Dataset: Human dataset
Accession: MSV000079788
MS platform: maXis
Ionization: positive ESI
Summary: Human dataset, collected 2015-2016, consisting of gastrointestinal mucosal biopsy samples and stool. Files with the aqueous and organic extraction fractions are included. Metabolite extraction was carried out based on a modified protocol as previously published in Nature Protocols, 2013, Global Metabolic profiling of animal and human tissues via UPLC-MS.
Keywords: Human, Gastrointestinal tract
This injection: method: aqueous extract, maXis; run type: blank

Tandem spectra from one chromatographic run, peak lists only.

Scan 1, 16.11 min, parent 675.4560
strong (>30%): 672.7601 673.0980 673.4283 675.4608
medium (5-30%): 141.1572 213.1633 222.0847 242.1771 257.2400 345.2328 373.2002 454.3331 603.4147 653.1130 653.7388 654.0981 654.4121 670.6014 672.0947 672.4385 673.5413 673.7578

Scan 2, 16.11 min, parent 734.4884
strong (>30%): 734.4898
medium (5-30%): 214.1557 250.1760 256.1922 366.7542 487.3104 621.3862 669.9393 677.4185 692.1069 692.4840 698.4535 698.9503 699.4795 700.0053 730.7850 731.1340 731.4700 731.7946 732.0068 732.4593 732.7657

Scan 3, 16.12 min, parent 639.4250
strong (>30%): 639.4261
medium (5-30%): 117.0882 133.0842 141.1597 175.1249 371.2399 445.2648 475.2738 609.0895 618.7228 621.3948 624.7352 633.1496 637.4171 637.5164 637.9011

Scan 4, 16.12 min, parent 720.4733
strong (>30%): 720.4736
medium (5-30%): 131.1040 141.1584 171.1676 199.1994 272.7305 389.2281 447.2828 448.2768 561.3355 644.4181 653.4543 654.4468 672.1039 673.0904 673.7488 679.4348 697.1106 716.7797 717.1179 717.7693 718.1253

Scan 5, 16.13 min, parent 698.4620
strong (>30%): 698.4613
medium (5-30%): 117.0871 133.0783 141.1576 158.9577 171.1683 199.0851 199.1980 317.1758 389.2309 431.2387 563.3608 621.3858 652.7435 662.4438 672.7742 676.7679 677.4228 677.7661 678.0767 696.4571 696.7770

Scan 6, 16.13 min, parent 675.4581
strong (>30%): 672.7622 673.0963 673.4241 675.4572
medium (5-30%): 133.0838 171.1676 177.1079 199.2023 213.1002 219.1505 239.1270 359.1917 628.4249 633.4028 634.0753 651.1264 652.7454 653.7513 672.0962 672.4314 673.6381 673.7540

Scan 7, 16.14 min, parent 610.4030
strong (>30%): 610.4065
medium (5-30%): 117.0899 133.0788 133.1008 141.1573 215.1337 263.1794 269.9735 331.1981 362.2260 371.2284 389.2430 413.3024 415.2780 439.9366 564.9819 607.3917

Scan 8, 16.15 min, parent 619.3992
strong (>30%): 393.9595 477.9726 539.9872 557.9983 617.4237 619.4049
medium (5-30%): 117.0855 239.1374 287.9359 290.9198 308.2130 329.9435 351.9492 375.2262 394.9577 413.9647 455.9720 475.9862 505.3193 576.6875 616.0477 617.5035

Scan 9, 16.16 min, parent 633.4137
strong (>30%): 633.4166
medium (5-30%): 117.0864 133.0830 141.1564 158.9570 199.0876 226.9450 235.1706 258.2433 286.2128 294.2057 294.9261 319.8650 431.2731 561.3487 563.3580 586.0608 622.4012 630.0638 630.3892 631.0729 631.4666

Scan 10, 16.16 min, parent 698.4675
strong (>30%): 698.4673
medium (5-30%): 117.0863 133.0818 141.1581 158.9578 177.1044 191.1190 219.1510 233.1700 243.2249 317.1848 345.2233 415.2553 417.2425 461.2514 631.8834 653.7546 673.7624 678.4256 696.1136 696.4471 696.7820

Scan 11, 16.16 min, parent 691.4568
strong (>30%): 691.4588
medium (5-30%): 117.0879 133.0806 141.1587 158.9570 165.1021 177.1044 199.0910 257.2441 258.2433 330.7347 331.1975 331.2214 445.2576 648.0970 655.4412 655.9308 668.4214 679.4394 687.7715 688.4346 688.7706

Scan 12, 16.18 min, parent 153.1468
strong (>30%): 153.1471
medium (5-30%): 91.0624 96.0872 97.0922 109.0782 110.0416 110.1021 111.0993 123.0984 124.0929 125.1171 135.0389 136.1090 137.1127 141.9781 146.8656
weak (<5%): 126.1184 127.1205 136.0395

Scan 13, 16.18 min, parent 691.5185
strong (>30%): 691.5153
medium (5-30%): 117.0971 177.1210 199.1023 205.1492 301.2300 469.3665 619.5125 634.8102 643.1464 643.8045 644.1376 663.8126 668.1506 673.1459 673.4777 688.1565 688.4863 688.8344 689.1548 689.4722 689.9995

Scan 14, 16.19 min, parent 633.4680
strong (>30%): 158.9733 226.9637 633.4735
medium (5-30%): 196.0336 213.1146 229.2398 233.1832 294.9492 417.2692 426.0545 502.4206 504.3518 596.4454 610.1264 614.1235 621.4623 630.1190 630.2117 630.4485 630.7787 631.4802 631.7087

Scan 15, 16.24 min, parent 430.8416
strong (>30%): 158.9368 226.9141
medium (5-30%): 90.9601 124.0675 145.0489 159.9378 160.0664 185.9759 215.9725 226.9873 227.9147 243.0864 267.0107 268.0146 274.9547 294.8869 328.1787 338.7843 350.0679 422.1899 428.2632 429.2484

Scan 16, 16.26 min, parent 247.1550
strong (>30%): 124.0814 148.0800
medium (5-30%): 107.0557 125.0841 165.1058 189.1053
weak (<5%): 149.0809 206.1254

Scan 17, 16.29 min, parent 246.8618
strong (>30%): 124.0871 148.0868
medium (5-30%): 107.0596 113.9656 115.9582 125.0890 165.1127 172.8609 189.1153 190.8708 208.8813
weak (<5%): 110.0709 133.9722 140.0018 143.8585 149.0944 164.9611 174.9000 179.8803 180.8924 206.1378 220.8807

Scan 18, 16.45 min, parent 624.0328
strong (>30%): 622.0290
medium (5-30%): 477.9888 540.0052 558.0152
weak (<5%): 331.9537 393.9687 413.9760 455.9854 475.9919 541.0071 624.0314

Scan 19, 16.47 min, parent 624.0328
strong (>30%): 622.0286
medium (5-30%): 477.9887 540.0048
weak (<5%): 331.9523 393.9678 455.9863 475.9923 558.0146 624.0321

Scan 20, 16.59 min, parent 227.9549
strong (>30%): 97.9687 100.9313 117.9335 118.9422 141.9579 144.9212 145.9299 163.9394
medium (5-30%): 96.9606 105.9347 113.9625 114.9715 116.9439 119.9490 126.9674 128.8719 128.9366 135.9429 142.9631 159.9653 190.8750 200.8672

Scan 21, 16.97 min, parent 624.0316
strong (>30%): 622.0285
medium (5-30%): 477.9874 540.0043
weak (<5%): 393.9683 455.9850 475.9903 558.0156

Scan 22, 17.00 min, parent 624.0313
strong (>30%): 622.0284
medium (5-30%): 540.0043
weak (<5%): 393.9690 413.9749 455.9862 475.9917 477.9874 558.0145 624.0322
